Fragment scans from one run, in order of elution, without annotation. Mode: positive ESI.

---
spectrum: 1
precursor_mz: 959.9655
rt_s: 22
mz: [959.9666, 308.0871, 638.5100, 137.0413, 231.0388, 689.2029, 613.1488, 681.8373, 417.1107, 957.9989, 209.0301, 307.0457, 612.8680, 170.0913, 226.1080, 382.7948, 575.0254, 671.6609, 348.0749, 499.0020, 571.5294, 605.0005]
intensity: [999, 138, 103, 100, 96, 85, 76, 74, 71, 71, 67, 62, 60, 58, 58, 56, 56, 56, 54, 54, 54, 54]

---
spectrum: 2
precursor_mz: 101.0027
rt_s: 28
mz: [101.0027, 97.0294, 92.0644]
intensity: [999, 145, 112]

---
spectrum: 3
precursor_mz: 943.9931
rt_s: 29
mz: [943.9911, 159.0292, 175.0007, 655.1605, 229.0643, 336.8865, 403.1645, 703.5984, 729.7920, 909.8688, 542.9679, 104.1067, 291.0707, 348.0727, 699.8026, 780.7701, 782.9601, 367.8011, 427.9919, 692.0885, 761.9944, 930.7570]
intensity: [999, 218, 139, 127, 119, 115, 115, 111, 111, 107, 99, 95, 95, 95, 95, 95, 95, 91, 91, 83, 83, 83]

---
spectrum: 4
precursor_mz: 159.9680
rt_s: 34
mz: [159.9684, 79.0215, 97.9674, 81.0177, 113.9636, 132.0788, 141.9552, 89.9545, 126.0899, 134.9425, 118.0635, 148.0301, 124.9654, 138.0031, 98.9812, 146.9588, 100.9297, 143.1453, 118.9728]
intensity: [999, 639, 609, 544, 355, 325, 305, 165, 150, 150, 140, 130, 120, 105, 100, 100, 95, 95, 65]

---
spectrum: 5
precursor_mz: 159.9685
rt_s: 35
mz: [81.0160, 101.0013, 84.9575, 103.9989, 115.0513, 137.0095, 142.0649, 120.0750, 159.9704, 128.9445, 105.9066, 131.9736, 143.0715, 141.9555, 114.0931]
intensity: [999, 826, 466, 466, 466, 440, 440, 373, 346, 333, 307, 307, 293, 266, 253]

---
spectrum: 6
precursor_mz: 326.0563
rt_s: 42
mz: [326.0576, 257.0806, 187.9840, 97.1004, 154.9817, 211.0746, 219.9745, 311.0096, 165.0036, 264.9287, 193.0225, 244.8918, 317.0203, 181.0611, 259.0591, 280.1148, 228.0659, 308.8018, 229.0114, 302.0248, 97.0269, 185.0573]
intensity: [999, 194, 159, 124, 117, 117, 113, 113, 109, 109, 105, 105, 105, 101, 101, 97, 93, 89, 86, 86, 82, 78]

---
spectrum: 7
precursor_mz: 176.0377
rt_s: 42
mz: [160.0760, 161.0752, 146.0049, 155.0498, 158.0031, 158.9717, 130.0266, 114.9365, 117.9206, 112.0287, 147.0309, 84.0430, 142.0685, 143.0650, 165.0068, 147.9884, 102.0373, 84.9605, 134.9439, 150.0100, 132.0827, 144.0447]
intensity: [999, 224, 135, 102, 99, 81, 79, 76, 76, 69, 69, 64, 61, 61, 61, 58, 56, 53, 53, 53, 48, 48]

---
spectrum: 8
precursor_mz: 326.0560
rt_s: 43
mz: [326.0557, 257.0767, 233.0430, 142.0490, 166.0857, 250.0905, 131.9843, 136.0061, 183.0064, 217.0505, 154.0419, 317.0645, 272.0296, 211.0066, 215.0666, 225.0591, 167.0861, 288.9811, 289.0357, 204.8746, 312.0495, 198.0456]
intensity: [999, 243, 137, 132, 120, 92, 89, 86, 86, 86, 83, 83, 77, 74, 74, 74, 72, 72, 69, 66, 66, 63]

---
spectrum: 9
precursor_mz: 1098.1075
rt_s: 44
mz: [160.0745, 177.1013, 161.0787, 178.1042, 137.0485, 613.1600, 179.1089]
intensity: [999, 965, 111, 110, 81, 65, 47]

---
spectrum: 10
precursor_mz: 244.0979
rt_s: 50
mz: [166.0859, 120.0803, 121.0812, 173.9852, 196.9180, 180.9454, 235.9351, 167.0836, 198.0002, 198.9538, 199.0383, 180.9824, 167.0627, 218.9837, 116.9728, 131.0479, 182.9780, 221.9831, 149.0567]
intensity: [999, 647, 208, 97, 93, 90, 86, 79, 79, 79, 79, 72, 68, 68, 65, 65, 61, 61, 47]

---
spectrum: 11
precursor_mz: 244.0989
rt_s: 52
mz: [120.0793, 166.0856, 167.0910, 173.9833, 122.0917, 221.8903, 121.0887, 213.9834, 153.9455, 228.9822, 182.9738, 155.9729, 217.0280, 129.1038, 188.9151, 199.0888, 113.9638]
intensity: [999, 623, 115, 101, 93, 77, 60, 57, 55, 55, 53, 50, 50, 48, 48, 43, 41]

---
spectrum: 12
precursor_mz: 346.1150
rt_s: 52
mz: [136.0618, 268.1011, 152.0797, 97.0248, 138.0479, 137.0681, 175.1138, 253.1425, 328.3780, 137.0439, 232.9124, 271.0555, 98.9800, 214.9229, 296.9323, 230.0691, 231.0323, 133.0480, 185.1521, 185.0531, 243.0350, 258.0056]
intensity: [999, 886, 115, 111, 107, 87, 85, 77, 68, 62, 62, 62, 60, 60, 58, 55, 55, 51, 51, 49, 49, 47]

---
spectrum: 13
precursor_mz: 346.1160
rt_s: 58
mz: [136.0611, 268.1040, 137.0630, 269.1100, 136.0149]
intensity: [999, 699, 138, 133, 51]

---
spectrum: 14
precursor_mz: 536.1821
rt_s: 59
mz: [268.1022, 137.0448, 136.0619, 269.1091, 136.9693, 399.1138, 402.0497, 277.0302, 316.9564, 465.3194, 268.2890]
intensity: [999, 783, 313, 157, 64, 50, 50, 46, 46, 43, 42]

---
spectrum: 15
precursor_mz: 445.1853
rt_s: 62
mz: [137.0458, 160.0764, 269.0863, 177.1019, 131.0029, 161.0764, 171.0844, 409.6522, 155.0550, 366.9630, 401.0270, 134.0600, 276.9207, 229.1304, 419.1650, 326.0548, 138.0481, 167.0701, 236.9820, 253.9775, 331.2281, 276.0684]
intensity: [999, 699, 326, 297, 132, 116, 97, 97, 90, 90, 87, 84, 84, 77, 77, 74, 71, 71, 68, 68, 68, 64]

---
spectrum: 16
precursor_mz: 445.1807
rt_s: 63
mz: [137.0440, 160.0751, 269.0905, 177.1010, 137.0231, 442.2646, 397.0266, 292.0747, 365.1385, 397.1465, 385.9903, 161.0757, 211.0136, 265.0334, 151.9923, 250.2491, 379.0205, 252.0318, 119.0372, 138.0424, 220.9892, 331.2081]
intensity: [999, 479, 214, 183, 92, 92, 66, 64, 62, 53, 51, 49, 49, 49, 47, 47, 47, 45, 43, 43, 43, 41]

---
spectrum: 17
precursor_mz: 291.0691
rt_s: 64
mz: [159.0272, 291.0729, 160.0292, 273.8792, 234.0071, 178.9229, 284.9871, 244.1301, 273.9338, 209.9970, 272.9458, 134.9980, 232.9525, 268.0107, 232.9232, 176.0221, 228.9371, 289.0374]
intensity: [999, 900, 159, 99, 96, 84, 84, 81, 75, 72, 72, 69, 66, 66, 63, 57, 54, 51]

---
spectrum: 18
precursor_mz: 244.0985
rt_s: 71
mz: [166.0855, 120.0786, 149.0616, 187.0032, 126.9406, 166.0274, 166.0546, 118.0871, 224.1346, 112.0499, 178.9262, 224.9160, 198.0036, 84.9541, 122.0870, 131.0508, 198.9921, 219.0230, 193.9881, 120.9083, 199.9863]
intensity: [999, 985, 141, 109, 100, 83, 83, 80, 80, 77, 77, 77, 72, 66, 66, 66, 60, 60, 55, 49, 49]

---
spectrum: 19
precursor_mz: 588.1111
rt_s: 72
mz: [136.0619, 588.1132, 428.0330, 542.0679, 348.0748, 137.0625, 544.0440, 331.2067, 516.9713, 543.0862, 428.1385, 443.8978, 429.0247, 485.8506, 242.0309, 427.9514, 327.0539, 483.1750, 455.2607, 488.8851, 351.1533, 498.2195]
intensity: [999, 710, 297, 150, 133, 128, 109, 93, 87, 87, 76, 76, 71, 68, 65, 65, 60, 60, 57, 57, 52, 52]

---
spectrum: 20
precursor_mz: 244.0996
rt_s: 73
mz: [166.0852, 120.0794, 167.0917, 121.0822, 149.0570, 132.9510, 162.9791, 233.0634, 207.0867, 91.0541, 239.0392, 129.0995, 147.0308, 132.0616, 236.0356]
intensity: [999, 297, 126, 82, 58, 56, 56, 56, 52, 47, 45, 44, 42, 40, 40]

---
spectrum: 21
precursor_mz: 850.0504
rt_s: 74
mz: [808.0045, 850.0493, 809.0029, 675.9836, 245.9409, 564.9762, 248.9150, 505.4224, 584.9730, 655.9812, 228.9139, 320.9675, 399.1009, 820.2677, 411.9642, 246.9268, 702.6634, 699.5102, 758.2955, 807.8503, 501.0322, 680.1147]
intensity: [999, 470, 166, 144, 122, 104, 100, 96, 96, 96, 92, 92, 89, 89, 85, 81, 81, 78, 74, 74, 70, 70]

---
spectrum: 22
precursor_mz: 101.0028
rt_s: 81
mz: [101.0032, 98.9781, 88.0238, 91.0238]
intensity: [999, 169, 140, 84]

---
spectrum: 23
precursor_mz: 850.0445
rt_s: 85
mz: [808.0062, 850.0399, 577.4216, 471.9759, 807.9161, 463.7578, 599.9548, 136.0568, 847.5581, 252.0608, 757.8398, 399.6720, 527.4583, 583.9616, 473.8151, 398.8667, 675.9730, 785.0707, 332.0963, 597.2891, 694.0035, 247.9273]
intensity: [999, 281, 148, 130, 122, 104, 104, 96, 96, 92, 92, 89, 89, 85, 81, 78, 78, 70, 67, 67, 67, 63]

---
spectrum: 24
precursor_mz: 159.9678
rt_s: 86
mz: [159.9686, 141.9582, 97.9710, 113.9612, 81.0172, 101.0078, 125.0202, 132.0020, 79.0205, 124.0830, 82.0231, 142.9601, 90.9482, 137.9573, 77.0240, 108.9598, 140.9828, 143.9938, 117.9316]
intensity: [999, 484, 226, 212, 160, 124, 102, 91, 80, 80, 74, 69, 58, 58, 55, 52, 52, 47, 44]

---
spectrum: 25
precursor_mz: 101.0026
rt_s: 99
mz: [101.0032, 79.0186, 88.0236, 86.0293, 95.0060]
intensity: [999, 155, 150, 90, 36]

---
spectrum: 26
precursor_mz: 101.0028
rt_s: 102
mz: [101.0035, 88.0237, 99.0065]
intensity: [999, 132, 88]

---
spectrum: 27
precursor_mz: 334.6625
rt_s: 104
mz: [334.6603, 110.0712, 248.1377, 207.0790, 261.1514, 129.0660, 147.1093, 186.1161, 333.1519, 155.1245, 204.1364, 104.0532, 311.1259, 212.0976, 190.0465, 308.8304, 203.0627, 117.0663, 194.0612, 325.6501, 179.0183, 84.0816]
intensity: [999, 420, 323, 239, 225, 200, 175, 175, 167, 161, 142, 131, 125, 122, 117, 117, 109, 106, 103, 103, 100, 97]

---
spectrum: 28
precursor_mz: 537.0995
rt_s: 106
mz: [537.1038, 136.0616, 507.9988, 428.0331, 177.0299, 206.0932, 535.2693, 231.0521, 530.7361, 330.0580, 167.0329, 153.0646, 534.2812, 130.0500, 334.1230, 534.8823, 230.9635, 331.1602, 437.1486, 144.0613, 163.0252, 219.0878]
intensity: [999, 682, 533, 431, 251, 147, 145, 122, 122, 119, 114, 107, 107, 99, 96, 94, 89, 89, 89, 86, 86, 86]

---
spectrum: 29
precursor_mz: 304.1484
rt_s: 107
mz: [304.1500, 143.1211, 173.0507, 132.0886, 189.1203, 86.0982, 286.1268, 84.0445, 240.1250, 287.1408, 85.0300, 156.0338, 127.0493, 258.1433, 288.1057, 160.0757, 188.0673, 237.0253, 261.1260, 254.7340, 260.1195, 234.1389]
intensity: [999, 449, 361, 342, 314, 273, 273, 264, 222, 208, 194, 171, 166, 166, 162, 157, 157, 157, 157, 153, 153, 148]

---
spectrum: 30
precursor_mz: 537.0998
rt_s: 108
mz: [136.0622, 507.9933, 537.1077, 534.2401, 335.0864, 395.4797, 428.0387, 130.0484, 284.1078, 437.1617, 205.0959, 438.1507, 528.5046, 373.1784, 179.0239, 308.0898, 528.0965, 468.7042, 116.0707, 120.0783, 186.0648, 293.0982]
intensity: [999, 443, 250, 222, 196, 179, 176, 173, 167, 167, 153, 153, 150, 135, 130, 124, 115, 112, 109, 109, 109, 109]

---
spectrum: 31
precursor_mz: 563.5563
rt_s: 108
mz: [136.0616, 563.5639, 508.0034, 428.0320, 320.6912, 463.9489, 498.5223, 314.0321, 195.0770, 185.0888, 232.1393, 258.1103, 330.0613, 332.0488, 230.1118, 410.0437, 561.2316, 529.8847, 207.1297, 260.1224, 313.8281, 245.0898]
intensity: [999, 529, 248, 186, 118, 116, 110, 104, 102, 96, 94, 94, 94, 94, 92, 90, 86, 84, 82, 76, 76, 74]

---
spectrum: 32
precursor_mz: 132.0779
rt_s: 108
mz: [132.0779, 117.0592, 86.0952, 109.9503, 114.9698, 104.0084, 112.0272, 108.9500, 113.9648, 86.0343, 121.0325, 89.9383]
intensity: [999, 124, 59, 57, 57, 55, 51, 41, 41, 35, 32, 28]

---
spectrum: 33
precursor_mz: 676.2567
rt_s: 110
mz: [676.2556, 253.0933, 364.1268, 587.9099, 393.9827, 659.2362, 674.2083, 588.2108, 110.0706, 286.1058, 382.1286, 673.3565, 184.1074, 192.0882, 254.0816, 382.1606, 655.2256, 95.0530, 245.0757, 478.8144, 579.2742, 672.8773]
intensity: [999, 272, 92, 84, 79, 77, 71, 70, 62, 60, 60, 60, 58, 57, 55, 55, 55, 54, 54, 54, 54, 54]

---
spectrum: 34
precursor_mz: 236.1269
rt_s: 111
mz: [236.1256, 149.0597, 104.0510, 121.9654, 135.0936, 217.1651, 191.0784, 213.9813, 124.0990, 223.1186, 86.0938, 174.9783, 205.0655, 151.9177, 128.0630, 130.0660, 118.9224, 135.1130, 178.0622, 229.9819, 170.1388, 214.9636]
intensity: [999, 436, 135, 103, 100, 97, 92, 92, 87, 87, 81, 79, 65, 62, 60, 60, 57, 57, 57, 57, 54, 54]

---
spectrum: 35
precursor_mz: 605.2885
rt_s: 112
mz: [605.2886, 341.1806, 603.3138, 602.2872, 129.1008, 127.0873, 205.0907, 245.1265, 136.0627, 601.9546, 545.7377, 602.7781, 198.1214, 215.1013, 403.8896, 577.9996, 308.1405, 543.6542, 556.7416, 603.2754, 130.0600, 226.1229]
intensity: [999, 218, 193, 187, 182, 179, 143, 137, 134, 126, 123, 120, 118, 118, 118, 115, 109, 106, 106, 106, 104, 101]

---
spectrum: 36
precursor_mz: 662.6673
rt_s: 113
mz: [662.6658, 86.0917, 325.1823, 184.1045, 266.1494, 240.0974, 620.3151, 326.1878, 497.9489, 349.1593, 125.0742, 595.9442, 136.0604, 222.1254, 103.0595, 391.2341, 619.3015, 167.1189, 353.1819, 583.0363, 640.8206, 243.1221]
intensity: [999, 327, 224, 202, 190, 181, 174, 159, 159, 156, 153, 149, 143, 140, 115, 115, 112, 109, 109, 106, 106, 103]

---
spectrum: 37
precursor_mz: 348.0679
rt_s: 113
mz: [136.0618, 201.1262, 348.0675, 86.0946, 139.9775, 304.6952, 229.1178, 118.0850, 339.6756, 132.1077, 233.1393, 315.1906, 172.1077, 307.0536, 130.0795, 159.0986, 327.1656, 244.1478, 320.1261, 99.0509, 216.0743, 241.1285]
intensity: [999, 550, 389, 293, 252, 202, 192, 182, 177, 172, 172, 166, 161, 156, 151, 151, 151, 146, 146, 141, 141, 141]

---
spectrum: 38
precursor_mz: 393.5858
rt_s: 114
mz: [136.0620, 348.0696, 243.0887, 178.0716, 359.1271, 136.0368, 127.0400, 360.1379, 129.0993, 384.0901, 116.0686, 391.1964, 341.1188, 323.1133, 216.0274, 166.0861, 282.0316, 349.0708, 312.0429, 185.0472, 286.1532, 189.0207]
intensity: [999, 596, 140, 135, 109, 97, 76, 72, 71, 71, 70, 69, 65, 62, 57, 53, 52, 52, 51, 49, 49, 46]

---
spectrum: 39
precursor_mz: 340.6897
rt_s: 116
mz: [340.6895, 120.0807, 173.1275, 239.1478, 166.0839, 331.6890, 201.1214, 174.1289, 253.1162, 332.1765, 324.1611, 287.1779, 329.2325, 139.0950, 293.1318, 316.1662, 297.0959, 308.6839, 183.8895, 320.9610, 333.1611, 183.1228]
intensity: [999, 446, 357, 154, 136, 126, 76, 67, 56, 50, 47, 46, 45, 42, 39, 36, 35, 35, 34, 34, 34, 33]

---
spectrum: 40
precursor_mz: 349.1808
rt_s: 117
mz: [349.1803, 136.0609, 185.0910, 157.0988, 347.1836, 192.0862, 301.1118, 139.0885, 247.1195, 100.0865, 230.0622, 314.1901, 310.0520, 330.1289, 331.9227, 184.1275, 133.1069, 161.0875, 164.0937, 219.1154, 80.9259, 179.1362]
intensity: [999, 247, 177, 168, 146, 107, 92, 87, 83, 79, 77, 77, 74, 74, 72, 70, 68, 66, 66, 66, 63, 63]

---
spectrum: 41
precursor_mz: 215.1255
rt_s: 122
mz: [215.1270, 184.0786, 138.0668, 154.0622, 190.9893, 189.0483, 177.0275, 173.0290, 174.9895, 186.8717, 139.0755, 192.9830, 136.9772]
intensity: [999, 145, 117, 96, 96, 90, 83, 79, 79, 76, 69, 69, 62]

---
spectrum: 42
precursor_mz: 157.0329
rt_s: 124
mz: [79.0225, 146.0079, 81.0231, 126.0036, 133.9666, 151.9750, 97.0285, 154.0098, 106.9894, 111.0752, 142.9535]
intensity: [999, 120, 105, 87, 87, 84, 80, 73, 65, 54, 47]

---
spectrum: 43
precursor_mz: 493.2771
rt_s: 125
mz: [493.2794, 265.0849, 490.7272, 491.2241, 86.0996, 229.2084, 251.0758, 233.1107, 490.3201, 214.1896, 453.0726, 277.0486, 460.2584, 485.1786, 134.0405, 450.2378, 175.1249, 426.8301, 490.4512, 491.1538, 227.0997, 351.1786]
intensity: [999, 221, 114, 98, 92, 78, 72, 68, 66, 62, 62, 61, 61, 61, 58, 58, 56, 55, 53, 52, 51, 51]

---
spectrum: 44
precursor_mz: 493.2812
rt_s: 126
mz: [493.2791, 265.0810, 98.0983, 145.0310, 490.1916, 187.1408, 212.1766, 453.0778, 251.0623, 433.1960, 121.0852, 331.0889, 490.5788, 331.2405, 323.1844, 129.1064, 253.0772, 120.0737, 491.6706, 459.9224, 116.0765, 159.0727]
intensity: [999, 185, 112, 106, 106, 105, 92, 87, 85, 83, 80, 78, 75, 73, 71, 69, 69, 67, 67, 66, 62, 62]

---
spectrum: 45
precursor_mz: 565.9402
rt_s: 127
mz: [565.9462, 177.0526, 106.0488, 563.3992, 195.1102, 262.1374, 564.0217, 324.1436, 480.2470, 332.1581, 84.0447, 86.0976, 244.1641, 471.2407, 387.1664, 181.0875, 213.0904, 189.1202, 231.0993, 116.0691, 562.6412, 563.1873]
intensity: [999, 243, 217, 211, 204, 204, 192, 188, 176, 169, 163, 163, 163, 160, 156, 153, 153, 147, 147, 144, 137, 137]

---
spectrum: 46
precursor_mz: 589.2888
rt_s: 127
mz: [589.2910, 129.1011, 586.2968, 587.3204, 130.0843, 576.6348, 586.8336, 195.0764, 512.2094, 284.1635, 217.1004, 510.2791, 320.1300, 343.1238, 155.9117, 295.1616, 586.7399, 268.1799, 169.0993, 101.0759, 335.0456, 479.1780]
intensity: [999, 378, 266, 222, 150, 144, 136, 133, 133, 127, 124, 124, 121, 118, 113, 113, 113, 110, 107, 104, 104, 104]

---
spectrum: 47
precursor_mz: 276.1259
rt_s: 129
mz: [276.1252, 230.1143, 269.8910, 200.2045, 266.9307, 86.1031, 138.9742, 145.0528, 199.0546, 213.9019, 169.0607, 109.0933, 186.0889, 258.1187, 154.1229, 154.9422, 106.0304, 112.0787, 170.9555, 172.1372, 157.0246, 176.0353]
intensity: [999, 214, 144, 140, 140, 126, 126, 119, 105, 105, 102, 98, 98, 98, 95, 91, 88, 88, 88, 88, 81, 81]

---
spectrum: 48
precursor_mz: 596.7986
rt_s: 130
mz: [596.7979, 207.0636, 129.1025, 593.7933, 395.1628, 594.5108, 452.7507, 189.0805, 254.1537, 287.1481, 110.0709, 223.1106, 86.0961, 534.2883, 594.2686, 452.2239, 593.6985, 546.2970, 361.1247, 270.1484, 308.1799, 537.3183]
intensity: [999, 106, 100, 92, 89, 81, 77, 75, 74, 72, 71, 71, 59, 59, 59, 57, 57, 56, 53, 52, 52, 52]

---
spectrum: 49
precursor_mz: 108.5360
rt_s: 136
mz: [87.0047, 96.1168]
intensity: [999, 827]

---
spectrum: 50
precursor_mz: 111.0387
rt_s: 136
mz: [87.0043, 96.0092, 99.0143, 107.0248, 88.0960, 97.0282, 100.0214, 87.1221, 79.0716, 88.0190, 97.0092, 86.9650, 98.0950]
intensity: [999, 991, 506, 174, 166, 137, 133, 129, 124, 124, 124, 87, 75]

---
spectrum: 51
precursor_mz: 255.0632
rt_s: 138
mz: [255.0639, 181.0642, 227.0710, 246.0828, 169.0419, 213.0114, 198.1009, 228.9695, 199.0740, 207.0125, 158.0172, 166.0690, 199.1596, 177.0067, 134.9573, 152.0877, 200.0858, 224.0758, 131.0772, 158.0683, 205.0203, 219.0796]
intensity: [999, 128, 128, 91, 61, 61, 59, 57, 55, 55, 53, 53, 53, 51, 49, 49, 49, 45, 39, 39, 39, 39]

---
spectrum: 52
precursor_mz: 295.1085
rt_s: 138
mz: [295.1096, 120.0793, 166.0849, 102.0366, 283.1419, 192.0991, 206.0607, 282.8288, 293.1426, 260.7968, 291.1565, 225.0419, 205.0327, 261.1447, 209.1325, 211.0907, 218.9750, 224.0758, 248.0816, 146.0935, 186.0327, 223.0380]
intensity: [999, 504, 394, 379, 247, 242, 222, 217, 177, 172, 172, 166, 136, 136, 116, 116, 116, 116, 116, 111, 111, 111]

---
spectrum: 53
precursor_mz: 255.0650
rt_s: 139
mz: [255.0627, 185.0727, 137.8601, 147.0714, 176.0264, 191.9744, 217.0847, 242.0457, 148.0424, 129.0716, 213.9289, 149.1035, 139.0086, 159.0060, 163.0894, 191.0652, 250.9364, 184.0483, 152.0659, 195.0189, 227.0242, 115.0569]
intensity: [999, 82, 78, 75, 75, 75, 73, 71, 69, 66, 66, 62, 59, 59, 59, 59, 59, 57, 55, 53, 53, 50]

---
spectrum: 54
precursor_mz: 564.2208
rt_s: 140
mz: [564.2253, 435.1781, 243.1192, 417.1642, 162.0223, 489.1960, 144.0134, 314.1409, 264.1035, 255.1604, 332.1541, 371.1639, 163.0231, 197.1183, 436.1822, 297.1225, 172.1483, 340.1307, 234.0562, 296.1320, 528.0134, 237.0971]
intensity: [999, 174, 171, 165, 163, 161, 131, 121, 118, 112, 112, 100, 93, 93, 91, 82, 80, 78, 76, 76, 74, 72]

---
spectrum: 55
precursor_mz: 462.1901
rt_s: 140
mz: [462.1892, 177.0335, 255.0665, 256.0667, 230.1176, 142.0274, 79.0245, 299.1089, 252.0866, 455.2620, 145.0617, 162.0182, 212.1044, 231.0441, 233.0617, 176.9895, 261.1048, 179.0474, 138.1000, 246.0662, 438.5147, 140.0717]
intensity: [999, 766, 612, 256, 160, 149, 140, 137, 125, 125, 122, 119, 114, 111, 111, 108, 105, 102, 99, 99, 93, 90]

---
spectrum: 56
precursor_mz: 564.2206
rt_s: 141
mz: [564.2236, 162.0226, 489.1811, 177.0545, 417.1695, 84.0450, 228.0818, 181.0611, 264.1048, 332.1545, 169.1211, 297.1163, 316.1185, 287.1684, 308.0859, 217.1418, 248.0129, 562.3197, 545.1688, 145.0638, 435.1888, 88.0223]
intensity: [999, 285, 161, 127, 123, 117, 117, 109, 109, 105, 103, 97, 94, 86, 84, 82, 82, 78, 76, 74, 72, 70]

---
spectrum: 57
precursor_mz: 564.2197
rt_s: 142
mz: [564.2243, 562.2678, 412.1377, 244.1317, 233.1959, 347.9698, 361.1425, 266.0942, 435.1844, 211.0962, 385.1942, 557.7878, 112.0833, 517.2160, 175.1087, 480.1111, 550.5420, 562.0089, 562.1041, 158.9138, 528.3930, 393.2068]
intensity: [999, 264, 231, 213, 204, 199, 194, 190, 185, 171, 166, 166, 162, 162, 157, 157, 157, 157, 157, 153, 153, 143]

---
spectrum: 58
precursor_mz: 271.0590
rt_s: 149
mz: [271.0591, 154.0475, 248.9759, 224.1738, 245.0536, 215.0726, 243.1459, 188.9620, 133.0514, 85.0264, 237.0074, 169.0714, 216.0789, 224.0996, 261.0511, 230.9511, 152.9435, 167.9515, 226.0462, 144.0624, 223.0150, 248.9565]
intensity: [999, 101, 101, 98, 98, 93, 93, 90, 87, 82, 82, 77, 72, 72, 72, 69, 66, 66, 66, 64, 61, 61]

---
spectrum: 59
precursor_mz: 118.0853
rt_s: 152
mz: [118.0841, 115.0237, 116.0045, 100.0825]
intensity: [999, 133, 125, 85]

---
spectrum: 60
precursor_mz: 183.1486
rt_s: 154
mz: [183.1499, 156.1386, 159.9655, 141.9564, 144.9914, 151.0669, 157.1405, 149.1263, 141.9741, 159.0498, 159.9934, 116.0007, 176.9790, 110.0380, 137.0791, 160.0731, 149.0106, 97.9670, 172.9874, 85.0633, 96.9709, 145.9840]
intensity: [999, 541, 151, 80, 73, 66, 63, 50, 49, 45, 45, 43, 43, 38, 36, 36, 34, 32, 32, 29, 29, 29]

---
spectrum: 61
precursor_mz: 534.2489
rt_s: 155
mz: [534.2537, 478.2619, 514.2827, 148.0028, 496.2755, 460.2510, 532.2852, 461.2534, 509.0898, 460.2121, 126.0212, 201.1632, 480.2769, 302.1893, 479.2710, 227.1884, 532.2415, 253.1931, 224.0579, 149.1306, 162.0272, 170.1251]
intensity: [999, 598, 340, 250, 215, 202, 191, 189, 178, 165, 162, 151, 141, 135, 133, 130, 125, 122, 120, 117, 117, 117]

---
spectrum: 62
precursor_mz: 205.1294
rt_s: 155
mz: [205.1266, 198.9933, 180.9841, 163.1094, 178.1194, 162.9723, 114.0566, 172.0631, 198.0367, 180.9500, 164.1228, 178.0948, 121.0125, 156.0750, 152.9894, 162.1277, 134.9748, 187.1161, 127.0980, 177.0169, 173.0870]
intensity: [999, 245, 222, 140, 128, 107, 78, 69, 66, 64, 62, 62, 57, 57, 53, 53, 50, 46, 41, 37, 25]

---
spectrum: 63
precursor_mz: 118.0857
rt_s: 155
mz: [118.0853, 108.0408]
intensity: [999, 78]

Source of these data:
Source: Mus musculus
Instrument: maXis
Study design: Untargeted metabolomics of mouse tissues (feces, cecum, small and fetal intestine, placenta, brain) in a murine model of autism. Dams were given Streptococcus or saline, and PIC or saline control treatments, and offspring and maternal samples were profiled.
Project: CalTech murine model autism study
